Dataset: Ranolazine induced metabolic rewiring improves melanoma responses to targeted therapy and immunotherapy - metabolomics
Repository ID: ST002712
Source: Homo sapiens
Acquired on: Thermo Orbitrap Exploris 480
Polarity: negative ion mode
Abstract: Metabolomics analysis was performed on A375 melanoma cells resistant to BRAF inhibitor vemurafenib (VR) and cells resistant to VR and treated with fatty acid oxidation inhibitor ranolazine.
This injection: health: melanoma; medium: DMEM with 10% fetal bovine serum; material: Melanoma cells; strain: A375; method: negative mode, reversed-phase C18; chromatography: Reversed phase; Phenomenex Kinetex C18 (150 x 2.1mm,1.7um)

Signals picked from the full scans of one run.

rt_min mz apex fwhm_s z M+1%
0.57 636.996 8.0e4 2 - -
0.57 678.985 7.5e4 3 - -
0.57 282.020 7.5e4 2 - -
0.57 581.032 6.6e4 3 - -
0.57 298.954 6.1e4 3 - -
0.57 267.900 6.0e4 2 - -
0.57 539.879 5.6e4 3 - -
0.57 480.982 5.1e4 4 - -
0.57 288.448 4.3e5 4 - -
0.57 288.947 3.1e5 4 1 13
0.57 159.985 2.6e5 4 - -
0.57 415.005 1.9e5 4 - -
0.57 264.943 1.8e5 2 - -
0.57 535.047 1.8e5 3 - -
0.57 199.001 1.1e5 4 - -
0.57 498.935 8.6e4 3 - -
0.57 497.937 7.0e4 2 - -
0.57 401.016 6.5e4 2 - -
0.57 301.526 5.8e4 2 - -
0.57 248.935 5.7e4 2 - -
0.57 98.025 3.8e5 4 - -
0.57 174.947 3.5e5 1 - -
0.57 273.002 2.6e5 4 - -
0.57 394.976 2.1e5 1 - -
0.57 137.005 1.5e5 3 - -
0.57 310.531 1.3e5 2 - -
0.57 106.041 1.3e5 16 - -
0.57 178.973 1.2e5 1 - -
0.57 127.040 1.2e5 11 - -
0.57 344.916 1.0e5 1 - -
0.57 91.030 7.7e4 6 - -
0.57 532.962 6.8e4 2 - -
0.57 588.075 6.1e4 2 - -
0.58 101.024 3.9e5 32 - -
0.58 505.037 2.1e5 3 - -
0.58 318.424 1.2e5 2 - -
0.58 590.930 1.1e5 2 - -
0.58 212.910 9.6e4 1 - -
0.58 656.075 7.6e4 2 - -
0.58 67.453 6.4e4 3 - -
0.58 306.066 6.2e4 2 - -
0.58 418.039 1.7e5 2 - -
0.58 492.953 1.6e5 2 - -
0.58 303.536 1.6e5 3 - -
0.58 579.954 1.2e5 2 - -
0.59 354.984 4.8e5 3 - -
0.59 534.943 3.6e5 3 - -
0.59 568.948 3.2e5 2 - -
0.59 566.051 2.4e5 4 - -
0.59 666.925 1.2e5 2 - -
0.59 556.924 1.1e5 1 - -
0.59 266.958 1.1e5 2 - -
0.59 677.931 7.5e4 1 - -
0.59 137.892 1.1e5 1 - -
0.59 98.967 1.0e5 1 - -
0.59 182.970 8.0e4 2 - -
0.60 185.989 6.3e5 4 - -
0.60 380.940 5.7e5 2 - -
0.60 445.015 4.0e5 4 - -
0.60 186.990 2.4e5 4 - -
0.60 303.083 2.1e5 2 - -
0.60 632.920 1.5e5 2 - -
0.60 138.980 1.4e5 5 - -
0.60 116.035 1.2e5 2 - -
0.60 619.960 1.2e5 3 - -
0.60 447.031 8.3e4 2 - -
0.60 135.895 3.1e5 4 - -
0.60 287.841 2.9e5 3 - -
0.60 704.051 2.7e5 2 - -
0.60 147.030 2.7e5 3 - -
0.60 580.938 2.5e5 3 - -
0.60 211.001 2.4e5 5 - -
0.60 257.007 2.2e5 3 - -
0.60 405.983 2.2e5 3 - -
0.60 241.012 2.0e5 3 - -
0.60 188.056 2.0e5 3 - -
0.60 512.823 1.8e5 2 - -
0.60 381.044 1.7e5 2 - -
0.60 427.026 1.5e5 5 - -
0.60 399.010 1.5e5 1 - -
0.60 457.158 1.4e5 1 - -
0.60 507.993 1.3e5 1 - -
0.60 68.754 9.2e4 4 - -
0.61 264.952 4.0e5 3 - -
0.61 384.820 1.7e5 2 - -
0.61 500.972 1.3e5 2 - -
0.61 386.816 8.1e4 2 - -
0.61 603.966 5.6e5 3 - -
0.61 424.966 5.1e5 3 - -
0.61 230.991 2.7e5 2 - -
0.61 178.884 2.4e5 2 - -
0.61 552.953 1.5e5 2 - -
0.61 398.026 1.4e5 3 - -
0.61 359.015 1.4e5 2 - -
0.61 136.892 7.2e5 4 - -
0.61 193.035 7.1e5 2 - -
0.61 454.976 4.5e5 3 - -
0.61 447.818 4.4e5 2 - -
0.61 387.010 4.0e5 3 - -
0.61 175.044 2.9e5 3 - -
0.61 88.040 2.2e5 3 - -
0.61 448.816 1.8e5 3 - -
0.61 145.014 1.6e5 2 - -
0.61 284.978 1.4e5 2 - -
0.61 522.987 1.3e5 4 - -
0.61 80.963 1.3e5 2 - -
0.61 288.997 1.1e5 2 - -
0.61 414.846 1.1e5 2 - -
0.62 684.831 6.3e5 2 - -
0.62 364.944 4.5e5 3 - -
0.62 230.007 4.4e5 2 - -
0.62 642.774 3.3e5 2 - -
0.62 268.983 2.8e5 3 - -
0.62 333.059 2.3e5 2 - -
0.62 371.015 2.2e5 2 - -
0.62 545.795 2.2e5 2 - -
0.62 544.797 2.1e5 3 - -
0.62 701.943 1.8e5 3 - -
0.62 573.966 1.6e5 1 - -
0.62 254.913 1.2e5 2 - -
0.62 102.056 4.4e5 2 - -
0.62 261.038 4.1e5 3 - -
0.62 782.808 3.4e5 1 - -
0.62 88.988 3.1e5 2 - -
0.62 197.895 2.8e5 4 - -
0.62 85.030 2.5e5 5 - -
0.62 99.009 2.5e5 3 - -
0.62 286.843 2.4e5 3 - -
0.62 392.904 1.8e5 2 - -
0.63 128.035 6.7e5 3 - -
0.63 129.019 7.4e5 3 - -
0.63 156.925 3.8e5 1 - -
0.63 82.972 2.8e5 2 - -
0.63 225.841 2.3e5 1 - -
0.63 189.864 2.1e5 2 - -
0.64 110.985 6.2e5 1 - -
0.64 97.974 4.0e5 3 - -
0.64 167.834 5.2e5 1 - -
0.64 253.010 4.0e5 1 - -
0.65 108.902 5.4e5 1 - -
0.65 296.822 4.5e5 1 - -
0.65 104.035 3.9e5 2 - -
0.65 238.863 2.4e5 1 - -
0.65 354.780 7.4e5 1 - -
0.65 110.899 6.5e5 1 - -
0.65 80.975 4.8e5 4 - -
0.66 236.931 4.1e5 1 - -
0.66 201.071 3.0e5 2 - -
0.66 464.883 7.2e5 1 - -
0.66 398.875 6.4e5 1 - -
0.66 244.916 6.3e5 1 - -
0.66 244.898 6.1e5 1 - -
0.66 310.906 4.6e5 1 - -
0.66 342.913 4.0e5 1 - -
0.66 318.869 3.8e5 1 - -
0.66 161.994 2.3e5 2 - -
0.66 572.928 7.1e5 1 - -
0.66 490.925 6.8e5 1 - -
0.66 200.973 6.8e5 2 - -
0.66 184.960 6.5e5 2 - -
0.66 652.934 6.3e5 1 - -
0.66 252.947 6.3e5 2 - -
0.66 75.009 5.6e5 4 - -
0.66 219.045 5.4e5 1 - -
0.66 504.923 5.2e5 1 - -
0.66 726.905 4.8e5 1 - -
0.66 596.972 4.5e5 3 - -
0.66 654.931 4.5e5 1 - -
0.66 712.889 4.5e5 1 - -
0.66 200.955 3.9e5 2 - -
0.66 436.914 3.9e5 1 - -
0.66 490.907 3.6e5 1 - -
0.66 260.910 3.5e5 1 - -
0.66 145.062 3.5e5 2 - -
0.66 630.886 3.5e5 1 - -
0.66 176.010 3.4e5 1 - -
0.66 418.951 3.3e5 2 - -
0.66 424.934 3.2e5 1 - -
0.66 254.926 3.0e5 2 - -
0.66 518.918 2.9e5 2 - -
0.66 124.007 2.2e5 1 - -
0.66 377.086 2.0e5 1 - -
0.66 227.065 2.0e5 2 - -
0.66 296.953 1.9e5 2 - -
0.66 380.953 1.9e5 3 - -
0.67 101.024 7.4e5 3 - -
0.67 666.950 7.1e5 2 - -
0.67 71.014 6.1e5 2 - -
0.67 460.959 5.3e5 3 - -
0.67 580.960 5.0e5 3 - -
0.67 378.956 4.7e5 3 - -
0.67 88.040 4.1e5 2 - -
0.67 668.946 4.0e5 2 - -
0.67 446.943 4.0e5 3 - -
0.67 610.949 4.0e5 3 - -
0.67 118.051 3.8e5 2 - -
0.67 724.909 3.7e5 1 - -
0.67 750.950 3.7e5 1 - -
0.67 336.948 3.5e5 2 - -
0.67 678.974 3.3e5 2 - -
0.67 528.947 3.0e5 4 - -
0.67 298.932 2.9e5 2 - -
0.67 600.921 2.6e5 1 - -
0.67 131.035 2.3e5 3 - -
0.67 586.926 2.2e5 2 - -
0.67 336.930 2.2e5 3 - -
0.67 682.924 2.1e5 2 - -
0.67 572.910 2.1e5 1 - -
0.67 506.900 1.9e5 2 - -
0.67 806.911 1.9e5 1 - -
0.67 588.903 1.8e5 1 - -
0.67 225.062 1.8e5 1 - -
0.67 582.957 1.8e5 2 - -
0.67 103.952 1.8e5 1 - -
0.67 676.895 1.4e5 2 - -
0.67 498.957 7.1e5 3 - -
0.67 432.948 5.9e5 4 - -
0.67 610.988 5.8e5 3 - -
0.67 246.960 5.5e5 3 - -
0.67 113.024 5.3e5 1 - -
0.67 514.951 4.5e5 4 - -
0.67 161.046 4.2e5 2 - -
0.67 98.025 3.5e5 2 - -
0.67 690.911 3.2e5 1 - -
0.67 119.035 2.9e5 2 - -
0.67 758.898 2.3e5 2 - -
0.67 364.940 2.3e5 2 - -
0.67 462.956 2.0e5 4 - -
0.67 832.953 1.9e5 2 - -
0.68 154.062 4.6e5 2 - -
0.68 74.025 4.3e5 8 - -
0.68 380.935 1.9e5 5 - -
0.68 664.959 1.8e5 2 - -
0.68 668.929 1.7e5 1 - -
0.68 277.995 1.7e5 5 - -
0.68 236.065 1.4e5 3 - -
0.68 678.957 1.3e5 3 - -
0.68 758.981 4.4e5 4 - -
0.68 346.056 2.9e5 1 - -
0.68 382.550 2.2e5 1 - -
0.69 344.979 3.8e5 5 - -
0.69 403.556 2.9e5 1 - -
0.69 121.030 2.9e5 14 - -
0.69 626.962 1.5e5 2 - -
0.69 280.078 7.2e5 1 - -
0.69 312.095 7.1e5 1 - -
0.69 134.047 6.8e5 1 - -
0.69 458.100 6.3e5 1 - -
0.69 184.059 6.0e5 1 - -
0.69 257.103 5.8e5 1 - -
0.69 526.087 5.6e5 1 - -
0.69 111.020 5.4e5 1 - -
0.69 540.103 5.0e5 1 - -
0.69 273.134 4.8e5 1 - -
0.69 608.090 4.7e5 1 - -
0.69 129.056 4.5e5 2 - -
0.69 266.089 4.5e5 1 - -
0.69 662.963 3.9e5 2 - -
0.69 171.103 3.4e5 4 - -
0.69 690.093 3.0e5 2 - -
0.69 157.087 2.6e5 7 - -
0.69 143.071 2.3e5 2 - -
0.69 692.952 2.3e5 4 - -
0.69 374.969 2.1e5 8 - -
0.69 744.967 2.1e5 2 - -
0.70 528.967 7.2e5 5 - -
0.70 624.965 5.7e5 3 - -
0.70 772.997 5.4e5 4 - -
0.70 542.962 5.2e5 4 - -
0.70 426.982 4.3e5 5 - -
0.70 706.968 3.8e5 4 - -
0.70 855.000 3.7e5 2 - -
0.70 692.973 3.7e5 3 - -
0.70 596.955 3.0e5 3 - -
0.70 840.984 2.9e5 4 - -
0.70 708.966 1.9e5 2 - -
0.70 387.009 1.8e5 2 - -
0.70 117.019 1.3e5 2 - -
0.70 103.040 1.1e5 2 - -
0.70 471.034 5.3e5 6 - -
0.70 100.934 4.9e5 3 - -
0.70 239.077 4.8e5 3 - -
0.70 813.016 4.5e5 3 - -
0.70 620.978 4.1e5 2 - -
0.70 115.040 3.5e5 4 - -
0.70 456.972 3.0e5 4 - -
0.70 635.997 2.6e5 4 - -
0.70 788.971 2.6e5 2 - -
0.70 864.945 2.3e5 5 - -
0.70 544.941 2.1e5 3 - -
0.70 732.016 1.9e5 4 - -
0.70 626.944 1.9e5 2 - -
0.70 404.998 1.9e5 5 - -
0.70 225.024 1.6e5 8 - -
0.70 774.956 1.6e5 3 - -
0.70 922.987 1.2e5 2 - -
0.70 707.989 1.2e5 2 - -
0.70 611.991 8.7e4 2 - -
0.70 194.989 6.1e5 5 - -
0.70 508.985 4.8e5 4 - -
0.70 610.970 4.8e5 5 - -
0.70 769.010 3.9e5 4 - -
0.70 590.989 3.5e5 4 - -
0.70 130.944 3.5e5 4 - -
0.70 782.943 3.3e5 4 - -
0.70 672.992 3.0e5 4 - -
0.70 442.001 2.7e5 5 - -
0.70 621.025 2.3e5 3 - -
0.70 947.032 2.3e5 4 - -
0.70 86.025 2.3e5 24 - -
0.70 807.990 2.1e5 6 - -
0.70 688.011 2.1e5 3 - -
0.70 462.938 2.1e5 4 - -
0.70 774.995 2.0e5 2 - -
0.70 895.018 1.9e5 3 - -
0.70 487.001 1.9e5 3 - -
0.70 860.015 1.8e5 1 - -
0.70 101.061 1.7e5 46 - -
0.70 85.029 1.7e5 2 - -
0.70 818.971 1.4e5 2 - -
0.70 812.006 1.1e5 2 - -
0.71 865.029 5.0e5 3 1 27
0.71 375.015 3.2e5 7 - -
0.71 874.974 2.9e5 5 - -
0.71 200.054 2.7e5 2 - -
0.71 87.045 2.2e5 8 - -
0.71 960.964 2.0e5 5 - -
0.71 77.892 1.6e5 2 - -
0.71 717.999 1.6e5 4 - -
0.71 306.981 4.2e5 8 - -
0.71 741.983 2.2e5 1 - -
0.71 830.994 1.7e5 2 - -
0.71 790.034 1.5e5 1 - -
0.71 500.977 1.4e5 3 - -
0.71 877.010 1.0e5 3 - -
0.72 796.959 4.3e5 4 - -
0.72 124.002 3.0e5 7 - -
0.72 878.961 3.0e5 5 - -
0.72 872.037 2.9e5 2 - -
0.72 851.013 2.6e5 3 - -
0.72 246.075 2.1e5 4 - -
0.72 171.048 2.0e5 2 - -
0.72 720.011 2.0e5 4 - -
0.72 673.995 1.9e5 2 - -
0.72 238.994 1.7e5 5 - -
0.72 727.019 1.7e5 4 - -
0.72 956.975 1.5e5 5 - -
0.72 756.978 1.3e5 2 - -
0.72 685.976 1.2e5 2 - -
0.72 925.019 1.1e5 3 - -
0.72 879.044 6.3e5 3 1 23
0.72 888.990 5.8e5 5 1 24
0.72 538.975 4.0e5 3 - -
0.72 70.338 4.0e5 4 - -
0.72 961.048 3.4e5 3 - -
0.72 127.997 3.2e5 9 - -
0.72 799.000 3.0e5 3 - -
0.72 792.971 2.6e5 5 - -
0.72 702.981 2.5e5 4 - -
0.72 884.017 2.5e5 4 - -
0.72 68.780 2.4e5 4 - -
0.72 164.072 2.4e5 2 - -
0.72 836.008 2.1e5 3 - -
0.72 126.998 2.1e5 9 - -
0.72 79.449 2.1e5 3 - -
0.72 847.988 1.9e5 1 - -
0.72 760.975 1.9e5 5 - -
0.72 606.999 1.8e5 5 - -
0.72 904.964 1.7e5 4 - -
0.72 320.971 1.7e5 5 - -
0.72 731.033 1.7e5 5 - -
0.72 809.023 1.6e5 2 - -
0.72 891.025 1.5e5 2 - -
0.72 686.018 1.5e5 4 - -
0.72 755.998 1.5e5 2 - -
0.72 831.036 1.4e5 2 - -
0.72 299.099 1.4e5 2 - -
0.72 768.020 1.3e5 5 - -
0.72 96.757 9.9e4 2 - -
0.72 944.990 9.8e4 2 - -
0.73 903.006 7.1e5 5 1 24
0.73 802.015 3.7e5 2 - -
0.73 145.963 3.0e5 29 - -
0.73 113.993 2.4e5 8 - -
0.73 664.984 2.3e5 5 - -
0.73 603.973 2.3e5 3 - -
0.73 842.974 2.3e5 2 - -
0.73 142.975 2.2e5 9 - -
0.73 293.012 2.1e5 5 - -
0.73 582.980 2.0e5 6 - -
0.73 918.979 1.6e5 5 - -
0.73 761.013 1.6e5 4 - -
0.73 918.952 1.1e5 2 - -
0.73 156.991 6.9e5 10 - -
0.73 710.969 4.0e5 2 - -
0.73 616.975 2.1e5 5 - -
0.73 596.967 1.4e5 2 - -
0.73 795.006 1.3e5 4 - -
0.73 731.951 1.3e5 2 - -
0.73 697.957 1.0e5 2 - -
